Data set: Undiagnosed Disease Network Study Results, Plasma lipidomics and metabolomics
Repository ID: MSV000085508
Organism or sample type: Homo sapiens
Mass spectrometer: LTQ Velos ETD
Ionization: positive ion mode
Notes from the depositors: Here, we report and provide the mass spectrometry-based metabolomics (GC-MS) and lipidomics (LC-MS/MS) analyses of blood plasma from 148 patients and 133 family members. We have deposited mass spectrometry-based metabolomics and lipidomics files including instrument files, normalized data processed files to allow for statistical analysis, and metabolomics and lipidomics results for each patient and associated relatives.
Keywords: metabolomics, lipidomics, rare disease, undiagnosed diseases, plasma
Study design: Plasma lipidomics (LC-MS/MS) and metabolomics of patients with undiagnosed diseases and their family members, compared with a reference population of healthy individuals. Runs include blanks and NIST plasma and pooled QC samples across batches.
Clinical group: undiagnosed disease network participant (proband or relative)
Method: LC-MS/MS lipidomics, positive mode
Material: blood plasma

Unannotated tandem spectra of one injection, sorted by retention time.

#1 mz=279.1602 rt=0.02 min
strong (>30%): 149.023
medium (5-30%): 262.180 252.928 162.930 140.882 104.991
weak (<5%): 268.071 203.991

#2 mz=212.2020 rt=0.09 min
strong (>30%): 195.190 170.075 156.125 116.045

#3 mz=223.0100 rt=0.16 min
strong (>30%): 205.214 179.118 165.080
medium (5-30%): 207.213 195.241 187.213 162.828 151.105 147.127 81.086

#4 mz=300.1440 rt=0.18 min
strong (>30%): 283.208 282.170
medium (5-30%): 265.240 259.062 254.278 244.114 241.139 218.065 199.177 129.005

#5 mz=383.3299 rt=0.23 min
strong (>30%): 365.405 325.107
medium (5-30%): 366.316 356.908 340.165 322.987 301.023 298.033 229.256 157.128

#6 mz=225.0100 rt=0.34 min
strong (>30%): 208.141 167.130 123.026
medium (5-30%): 196.151 193.193 181.235 165.061 135.160 126.169 121.095

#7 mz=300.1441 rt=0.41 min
strong (>30%): 283.186 282.087
medium (5-30%): 274.714 268.283 260.257 255.961 241.087 218.155 215.055 206.111

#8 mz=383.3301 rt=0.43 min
strong (>30%): 365.184 325.046 323.049
medium (5-30%): 366.070 356.930 342.909 323.975 309.192 281.142 275.347

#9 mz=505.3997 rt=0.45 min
strong (>30%): 487.937 486.722 460.907 447.053 445.022 419.952 378.821
medium (5-30%): 478.911 420.961 372.407

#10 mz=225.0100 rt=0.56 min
strong (>30%): 207.257 167.133 147.063
medium (5-30%): 196.141 189.218 179.222 165.179 154.126 124.118 69.082

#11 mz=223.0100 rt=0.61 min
strong (>30%): 205.189
medium (5-30%): 195.098 187.162 165.113 153.152 152.184 129.145 95.104

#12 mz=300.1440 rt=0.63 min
strong (>30%): 283.269 282.301
medium (5-30%): 259.135 255.137 249.229 243.193 240.988 212.192 168.138 151.087
